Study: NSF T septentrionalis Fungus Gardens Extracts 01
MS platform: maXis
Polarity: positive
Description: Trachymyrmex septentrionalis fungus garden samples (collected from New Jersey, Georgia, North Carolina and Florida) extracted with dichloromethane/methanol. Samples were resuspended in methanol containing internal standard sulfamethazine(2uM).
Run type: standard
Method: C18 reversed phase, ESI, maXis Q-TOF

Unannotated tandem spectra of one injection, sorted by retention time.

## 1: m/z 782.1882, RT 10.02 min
184.072 22
223.063 27
225.049 18
226.046 21
299.063 31
300.061 20
343.014 19
357.066 48
359.029 25
360.028 22
361.022 19
373.097 22
375.077 17
453.218 27
454.218 24
579.354 17
593.368 37
594.378 32
719.511 100
720.522 58
721.514 44
782.193 50

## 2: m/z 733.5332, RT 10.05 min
195.004 22
261.237 11
306.326 11
312.215 11
327.093 16
377.155 12
453.225 33
467.237 39
543.031 12
575.496 10
579.369 27
580.363 11
589.528 10
589.568 19
591.533 11
593.370 91
594.382 20
607.395 24
690.343 10
719.518 100
720.518 45
733.531 35

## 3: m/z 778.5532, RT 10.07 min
225.053 14
268.999 8
285.016 14
299.067 12
341.020 16
355.070 37
356.069 18
359.028 13
371.103 9
453.214 24
467.231 17
579.361 8
580.357 13
588.429 9
593.373 56
593.465 9
594.377 26
693.995 12
719.516 100
720.526 54
721.520 24
741.494 10

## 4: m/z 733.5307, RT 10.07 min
177.161 11
195.004 27
227.177 9
305.137 10
328.077 17
397.396 14
453.216 22
467.235 39
562.511 11
564.974 11
575.508 15
579.362 44
580.358 10
591.568 12
593.374 68
594.371 17
594.412 13
595.382 15
609.399 11
719.520 100
720.519 55
733.534 51

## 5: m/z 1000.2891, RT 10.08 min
225.049 20
236.028 16
239.091 14
281.053 23
285.007 21
287.014 12
299.064 25
300.054 19
341.026 13
355.071 100
356.074 23
357.067 28
359.029 53
360.026 25
371.103 46
372.107 16
373.103 19
374.107 14
415.035 12
429.087 32
445.112 11
446.120 11

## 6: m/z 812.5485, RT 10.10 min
184.065 7
203.136 18
249.116 7
255.168 6
261.169 13
319.222 9
348.299 6
349.263 11
470.333 8
573.363 7
599.504 100
600.505 41
643.526 7
647.248 6
647.441 7
749.513 11
752.535 8
754.456 7
792.641 6
795.631 12
810.533 7
810.556 9

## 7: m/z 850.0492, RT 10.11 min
219.182 5
239.242 4
268.128 4
299.053 4
304.153 5
397.025 4
493.459 5
534.085 4
556.906 4
564.945 4
577.409 4
588.376 4
705.503 12
706.488 12
719.512 8
735.513 4
807.996 100
808.372 5
809.008 14
831.633 8
846.644 32
847.647 25

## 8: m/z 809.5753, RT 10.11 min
184.067 17
200.122 26
203.127 13
221.133 16
279.182 12
291.216 37
319.220 16
334.200 14
363.159 13
394.188 12
410.272 15
511.958 12
521.358 14
537.486 21
538.489 13
575.496 25
591.374 15
599.500 100
600.496 18
727.974 17
746.498 13
750.500 28

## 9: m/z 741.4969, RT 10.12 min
176.147 3
226.174 3
239.103 4
240.065 3
297.215 4
299.060 5
327.080 5
343.786 4
551.504 18
552.514 7
553.507 7
577.482 4
594.365 6
599.506 9
600.511 4
603.526 11
604.542 5
720.526 9
721.530 7
738.842 5
739.101 3
741.499 100

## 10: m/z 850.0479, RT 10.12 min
211.096 5
236.032 8
264.860 7
272.998 7
309.137 5
322.282 6
337.221 5
337.305 7
355.061 6
451.311 5
465.217 5
578.293 7
675.967 5
695.995 7
705.504 17
706.495 6
722.644 5
807.999 100
809.004 20
811.402 6
846.644 39
847.644 38

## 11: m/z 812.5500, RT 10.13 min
203.126 12
217.885 14
256.188 13
455.300 12
457.303 11
469.321 9
493.356 14
512.372 9
563.466 8
574.462 10
599.498 100
600.505 34
601.502 15
628.536 10
660.988 8
720.521 11
728.399 11
786.012 8
789.928 9
806.326 9
809.589 14
810.598 18

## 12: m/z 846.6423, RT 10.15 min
216.070 5
265.158 6
283.257 13
290.138 6
299.064 6
338.296 7
453.221 5
507.416 6
545.362 5
551.527 7
705.511 17
706.514 10
719.515 5
733.544 5
734.521 7
761.584 6
808.006 54
809.010 11
813.644 5
831.621 7
843.600 6
846.643 100

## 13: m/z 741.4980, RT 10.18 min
195.002 12
233.173 4
243.223 3
244.230 4
246.232 6
247.011 5
344.981 4
347.756 3
462.224 4
545.206 3
551.505 50
552.509 19
581.360 3
599.502 13
600.500 5
601.535 6
603.520 5
720.522 13
721.523 19
721.591 4
723.563 4
741.498 100

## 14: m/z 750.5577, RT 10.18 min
218.122 18
289.218 14
296.184 15
327.078 17
342.923 13
369.106 16
408.312 14
467.239 37
563.489 16
593.375 41
593.470 14
594.381 31
605.557 28
607.392 56
635.443 14
709.539 17
733.529 100
734.525 70
735.548 24
747.602 28
748.578 36
749.014 21

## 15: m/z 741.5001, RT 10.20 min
209.117 7
223.062 4
241.069 5
263.238 4
299.254 7
306.275 4
359.028 5
401.148 5
409.177 5
551.356 4
551.502 23
552.501 14
553.495 4
581.377 5
594.367 5
599.492 10
600.504 8
601.509 6
603.527 5
720.518 8
721.524 12
741.498 100

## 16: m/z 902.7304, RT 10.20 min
225.160 19
263.242 14
281.042 13
285.017 11
288.132 11
306.973 12
319.258 19
389.258 11
400.988 11
464.127 15
575.495 18
599.515 15
600.500 16
601.528 21
620.526 11
621.480 23
622.483 12
623.365 11
734.900 12
796.014 11
873.591 22
902.725 100

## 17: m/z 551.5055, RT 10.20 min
241.958 98
257.138 97
265.078 66
269.007 80
281.085 51
292.197 63
309.125 57
310.201 48
317.043 63
338.868 60
351.177 84
355.089 100
355.131 53
449.261 88
449.886 82
454.938 58
462.383 63
466.440 52
475.975 98
547.247 60
548.522 64
549.501 58

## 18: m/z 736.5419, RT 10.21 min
214.161 6
329.087 6
453.213 30
454.222 11
467.232 23
468.241 10
551.506 22
579.358 12
580.369 6
581.376 7
593.378 60
594.373 18
599.493 11
607.393 6
612.299 6
706.961 6
719.517 100
720.517 52
721.513 7
733.517 27
734.492 6
734.758 7

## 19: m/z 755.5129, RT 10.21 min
184.068 21
195.000 13
253.066 15
261.183 19
276.263 11
277.268 12
279.187 15
296.187 13
343.173 11
363.252 15
402.161 14
408.307 14
427.175 16
431.292 14
440.285 17
537.271 13
563.503 12
595.451 12
734.541 13
736.542 24
753.509 16
755.513 100

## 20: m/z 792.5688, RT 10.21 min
172.985 13
184.086 12
198.965 14
294.964 14
298.291 21
354.177 12
453.215 13
455.009 15
493.387 21
511.206 15
518.289 15
593.377 21
594.379 39
607.397 26
608.393 14
731.492 14
733.539 100
733.660 16
734.527 49
735.535 33
756.549 12
790.563 17

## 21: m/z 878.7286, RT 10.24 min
188.116 27
247.093 24
260.128 22
287.159 19
291.227 22
305.986 24
422.239 19
450.033 20
462.329 26
478.401 19
507.370 23
577.506 40
583.475 29
598.510 22
599.507 45
603.540 21
701.941 26
742.545 25
808.061 19
875.722 21
876.706 32
878.720 100

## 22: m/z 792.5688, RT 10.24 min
184.122 15
203.127 20
236.028 10
263.233 11
323.293 22
326.228 20
337.169 11
412.376 15
447.282 15
469.255 10
482.345 16
530.468 13
575.499 11
593.383 16
594.379 11
599.491 11
632.995 11
731.337 13
733.538 100
734.539 53
735.533 16
789.575 21

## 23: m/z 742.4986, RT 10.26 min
195.004 11
195.063 9
244.923 8
297.201 10
311.296 10
328.297 8
351.214 8
352.188 8
361.019 9
389.250 8
409.462 8
417.017 11
488.328 9
551.503 77
552.503 38
553.510 11
599.498 42
600.508 20
601.522 7
603.525 15
631.486 9
742.499 100

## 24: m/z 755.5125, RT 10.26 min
198.973 15
203.124 17
216.984 21
233.961 14
257.104 15
279.192 21
280.199 15
296.186 17
303.188 12
325.196 38
359.245 19
374.340 16
377.173 13
510.452 18
613.518 13
711.956 12
713.942 14
734.533 26
734.570 14
735.544 21
753.446 13
755.511 100

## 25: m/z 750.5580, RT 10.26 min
195.006 11
196.997 14
250.176 15
253.075 13
306.152 11
311.055 16
406.295 13
407.299 23
424.305 15
467.224 18
467.382 12
575.488 19
593.372 33
594.355 15
594.406 12
607.383 20
608.393 15
709.370 12
733.529 100
734.532 65
747.576 16
748.765 19

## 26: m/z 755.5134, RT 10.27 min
184.075 10
194.997 9
226.166 12
257.110 8
271.076 10
325.206 18
341.173 11
344.287 9
362.250 10
388.138 7
448.005 7
454.215 12
493.438 10
524.352 8
542.313 12
550.401 8
563.499 17
575.413 10
736.524 11
753.473 7
753.610 8
755.505 100

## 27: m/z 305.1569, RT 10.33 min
190.077 9
198.086 12
206.158 4
215.894 16
235.900 13
240.894 9
252.879 14
274.119 6
285.908 15
303.151 15
303.177 16
303.289 9
305.158 100

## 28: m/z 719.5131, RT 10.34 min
233.230 29
237.081 23
245.226 28
285.007 27
303.226 22
313.274 24
327.085 54
341.309 28
377.183 23
377.328 22
411.099 22
453.224 67
467.226 46
468.228 56
523.463 38
551.329 26
579.357 73
580.382 25
593.381 100
594.368 49
603.534 48
674.470 25

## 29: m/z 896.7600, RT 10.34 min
201.089 14
262.222 13
292.228 15
295.224 16
337.268 14
358.311 16
437.361 13
501.010 13
596.272 13
599.501 100
600.496 18
601.511 59
602.526 15
613.471 29
621.477 14
707.523 19
808.014 33
811.549 13
842.159 14
892.732 24
893.719 26
895.062 22

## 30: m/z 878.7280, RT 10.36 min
237.091 22
239.236 19
243.919 16
255.210 20
264.244 21
305.976 41
335.149 18
402.375 23
439.190 18
532.435 19
575.502 21
576.509 21
578.513 19
597.482 34
598.483 32
605.542 20
647.557 20
742.510 21
875.681 15
876.694 16
877.113 19
878.719 100

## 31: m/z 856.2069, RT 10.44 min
225.057 13
285.004 12
286.012 12
287.011 23
299.058 24
300.063 15
301.064 13
344.012 12
355.072 29
356.073 53
357.069 100
358.068 19
359.059 21
360.030 15
361.026 19
362.026 16
372.096 14
373.095 22
429.084 11
430.082 13
431.090 11
856.206 76

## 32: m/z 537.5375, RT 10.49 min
217.105 11
253.044 11
254.047 14
282.278 100
283.281 34
299.296 18
306.990 9
310.107 8
321.107 8
389.171 17
441.110 9
445.279 9
451.279 9
535.508 6

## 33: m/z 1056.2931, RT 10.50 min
207.038 14
221.091 14
225.046 22
239.098 32
299.064 42
300.063 14
301.058 14
355.075 100
356.074 16
358.059 16
359.029 16
369.123 12
415.035 26
417.040 19
429.075 14
433.169 12
504.100 13
505.130 13
549.032 12
575.496 23
713.211 14
1054.774 18

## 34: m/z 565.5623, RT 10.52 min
271.149 14
281.294 18
282.287 27
283.281 9
299.312 14
309.316 10
310.312 100
311.310 24
327.331 28
328.321 19
372.235 10
390.283 12
411.253 7
502.427 6
506.265 8
517.336 12
550.490 16
562.324 9
562.538 8

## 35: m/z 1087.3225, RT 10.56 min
227.019 21
237.081 74
238.078 25
239.094 25
281.055 22
282.058 18
299.061 75
341.021 16
355.071 82
356.073 27
357.080 26
359.028 23
360.030 19
361.042 15
371.100 55
372.108 24
373.071 25
415.037 33
429.090 100
430.090 15
431.089 33
756.556 17

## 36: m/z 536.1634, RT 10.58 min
207.039 6
223.060 8
225.037 11
239.101 9
260.026 9
281.049 38
281.297 9
282.276 54
283.034 8
299.059 100
299.306 10
300.059 21
301.059 20
302.053 8
341.014 9
344.971 22
346.976 19
355.067 9
359.025 15
361.019 7
415.035 32
534.503 7

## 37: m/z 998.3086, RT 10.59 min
225.043 12
266.975 9
285.009 9
299.060 13
300.062 21
341.017 39
341.046 9
355.070 100
356.070 28
357.073 34
359.024 21
360.019 10
371.105 15
374.107 9
403.667 10
429.093 54
442.220 11
599.502 11
744.994 9
877.712 12
878.711 9
922.616 9

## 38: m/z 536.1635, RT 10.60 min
201.060 8
227.017 8
239.090 9
264.275 12
266.999 8
281.048 15
281.295 21
282.051 8
282.280 58
283.056 20
283.286 19
299.059 100
300.065 22
341.024 8
345.985 12
359.032 18
360.033 11
361.028 12
362.980 9
415.029 17
533.492 15
534.534 9

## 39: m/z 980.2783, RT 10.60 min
221.082 32
222.089 23
225.042 26
233.176 14
239.094 45
281.048 35
297.107 15
299.062 100
300.064 26
304.027 18
313.113 29
341.012 27
355.069 93
356.076 23
357.066 21
359.025 67
360.035 32
415.042 40
416.033 23
429.087 45
430.093 16
901.587 19

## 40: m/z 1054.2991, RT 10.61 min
239.095 44
239.240 16
240.101 17
281.042 30
299.060 44
300.060 27
301.062 21
355.073 100
356.069 36
359.033 36
359.079 17
360.027 22
369.123 20
373.081 20
429.089 43
430.076 20
433.040 16
434.175 17
503.111 59
580.162 28
624.986 17
899.714 16

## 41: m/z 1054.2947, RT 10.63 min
207.040 21
225.045 27
239.098 68
285.013 21
295.103 38
299.063 34
300.062 30
314.106 16
355.073 100
356.069 34
356.756 17
357.097 20
358.067 15
359.027 26
373.086 31
389.180 17
429.088 38
434.178 38
435.183 21
500.308 21
503.106 49
505.114 16

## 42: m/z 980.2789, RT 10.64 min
221.084 19
225.040 24
239.096 66
281.053 19
285.004 23
295.101 26
299.059 83
300.060 20
341.014 44
355.075 52
359.025 57
369.134 17
415.033 44
417.031 18
429.089 100
430.085 29
503.108 28
504.105 26
686.200 17
902.093 16
920.730 19
921.758 15

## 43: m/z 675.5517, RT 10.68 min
181.951 9
246.070 8
310.307 8
313.171 6
406.320 9
427.271 8
506.172 6
531.549 10
551.311 10
561.433 7
562.429 8
575.500 35
576.503 8
577.508 17
588.570 11
596.929 6
671.082 4
671.414 5
673.308 6
673.537 34
675.555 100

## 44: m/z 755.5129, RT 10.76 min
253.071 11
265.264 15
300.994 11
381.311 14
408.311 16
409.308 13
417.251 13
437.325 11
468.235 7
470.348 9
538.536 8
554.474 9
594.380 10
595.382 10
667.559 13
701.653 8
711.370 13
713.354 9
734.440 8
734.539 10
736.555 8
755.509 100

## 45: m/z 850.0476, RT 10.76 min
239.102 16
262.250 11
299.054 12
305.085 15
306.134 14
355.068 17
360.039 14
451.225 13
474.373 11
498.220 10
563.371 12
569.411 17
577.542 16
579.356 11
580.369 11
705.514 17
706.505 16
731.705 11
807.997 100
808.999 23
831.658 19
846.696 15

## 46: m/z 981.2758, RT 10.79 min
221.079 18
225.042 17
239.096 38
281.048 39
299.061 100
300.062 26
301.063 21
303.022 17
341.019 23
355.070 90
357.068 28
359.031 59
360.030 23
361.028 27
362.028 21
415.038 47
416.046 27
429.086 96
430.090 24
431.086 44
503.120 18
505.100 16

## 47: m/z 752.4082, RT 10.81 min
233.171 3
238.178 3
243.178 3
408.311 18
409.315 8
467.235 7
552.505 4
593.376 15
595.392 4
607.393 7
709.381 100
710.387 58
711.379 72
712.382 29
713.404 5
733.526 13
734.531 15

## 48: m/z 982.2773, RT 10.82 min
221.082 41
225.045 28
226.046 18
239.096 55
281.052 34
285.011 17
299.061 92
301.059 17
341.016 27
342.014 18
355.069 100
356.072 43
357.068 28
359.029 52
360.024 36
415.035 53
416.039 23
429.090 55
430.082 25
431.084 21
432.079 23
503.105 38

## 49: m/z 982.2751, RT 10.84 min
221.083 30
225.041 34
239.095 45
240.095 23
245.073 13
281.053 46
295.103 16
299.061 66
300.065 15
355.070 100
356.081 16
359.027 51
373.073 12
416.030 19
417.039 19
429.089 71
430.086 22
431.098 16
503.107 33
505.104 12
899.709 16
979.664 12

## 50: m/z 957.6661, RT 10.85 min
201.101 9
335.214 12
338.103 8
339.108 16
358.135 8
390.281 9
451.225 7
477.225 7
612.375 7
620.481 6
621.498 8
675.454 6
799.524 9
830.011 6
877.716 10
892.076 6
899.712 100
900.709 43
901.226 6
901.724 21
902.706 12
903.757 7

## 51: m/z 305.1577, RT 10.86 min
174.094 4
175.860 11
177.965 11
194.869 10
198.128 7
250.135 10
287.124 17
303.195 11
305.158 100

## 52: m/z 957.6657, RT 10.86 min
219.173 7
229.094 9
319.075 11
339.108 41
340.116 7
366.156 6
378.275 7
396.179 8
413.177 12
525.345 8
627.365 7
678.172 7
683.945 6
749.549 6
897.688 8
899.705 100
900.717 46
900.770 16
901.729 27
903.721 13
931.144 11
937.804 6

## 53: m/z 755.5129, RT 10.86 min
195.001 5
381.308 4
389.254 4
408.305 11
409.300 6
411.269 5
426.314 6
429.112 5
430.189 5
538.451 6
564.486 4
565.120 4
585.482 5
650.416 5
695.356 7
710.389 18
711.374 100
712.387 51
713.394 17
727.464 5
734.528 11
755.507 32

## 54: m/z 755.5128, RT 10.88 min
184.078 6
237.193 9
239.242 5
279.031 7
297.170 8
387.174 10
408.317 31
410.325 6
419.305 5
426.319 5
471.263 7
536.867 7
603.538 8
617.538 7
710.381 17
711.380 100
712.381 48
713.391 19
730.385 6
736.564 5
752.492 5
755.513 63

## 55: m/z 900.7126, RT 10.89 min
249.269 17
275.162 21
303.228 17
309.961 20
337.176 22
375.298 25
476.375 20
597.501 26
599.493 28
613.484 22
615.426 15
615.558 16
623.507 15
625.253 15
735.498 18
758.030 19
827.606 18
843.023 16
869.617 17
896.727 18
898.756 32
900.712 100

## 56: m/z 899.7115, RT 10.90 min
195.001 10
261.203 8
323.293 8
335.157 11
343.161 10
373.302 11
417.235 8
524.459 11
597.486 9
599.500 12
600.512 18
601.523 15
602.519 9
608.264 10
619.469 17
621.490 10
625.497 10
632.438 10
652.285 8
869.577 10
895.713 14
899.705 100

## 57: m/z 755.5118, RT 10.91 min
343.233 6
365.340 10
380.328 7
408.303 21
410.311 8
552.378 12
575.496 5
595.386 9
596.395 9
601.395 6
609.414 5
694.356 6
710.522 7
711.380 46
711.931 9
712.375 29
713.385 30
716.146 10
736.538 6
739.607 7
752.711 11
755.519 100

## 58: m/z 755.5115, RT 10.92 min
268.190 10
311.253 9
335.146 8
380.310 13
408.307 25
409.260 13
438.381 10
454.227 8
478.314 9
533.417 9
538.443 13
575.503 8
589.482 9
622.424 8
626.947 10
635.478 8
710.386 13
711.395 9
711.435 9
712.374 26
713.403 13
755.518 100

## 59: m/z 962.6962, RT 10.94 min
249.008 17
265.165 18
293.100 17
369.351 17
448.209 16
579.330 17
599.511 15
619.411 15
622.486 14
718.460 18
832.647 16
878.728 16
879.720 18
883.821 16
899.714 58
900.713 100
901.728 98
903.742 63
927.114 17
959.669 68
960.148 27
960.680 74

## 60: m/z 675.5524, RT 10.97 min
192.129 7
239.232 10
264.229 10
279.083 10
281.924 7
294.183 7
303.257 10
380.175 9
539.421 4
561.344 5
561.481 3
575.505 3
615.525 7
615.603 8
655.210 5
668.961 4
672.628 5
673.454 4
673.533 10
675.552 100

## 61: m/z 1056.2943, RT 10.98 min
225.042 30
239.092 23
240.093 18
299.063 51
300.061 40
341.018 14
355.070 100
356.069 30
357.068 25
359.030 24
360.029 20
415.036 51
419.037 13
429.088 25
430.089 21
431.094 14
503.104 23
505.100 11
743.974 12
817.001 13
899.700 13
901.706 11

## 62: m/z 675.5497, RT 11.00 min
181.052 14
263.240 6
264.272 14
284.292 13
289.176 17
325.270 14
346.982 17
405.086 16
451.296 10
505.339 9
564.435 13
576.493 8
589.878 20
615.493 7
620.327 5
671.485 5
673.538 15
673.635 7
673.743 9
675.551 100

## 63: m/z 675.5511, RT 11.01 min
217.061 9
329.242 10
344.034 6
353.037 13
403.394 6
446.283 11
491.364 14
494.390 7
499.034 17
552.775 9
561.412 8
563.487 10
564.421 9
575.784 15
607.381 9
615.504 7
615.589 8
618.371 15
629.566 8
636.925 14
673.542 22
675.553 100
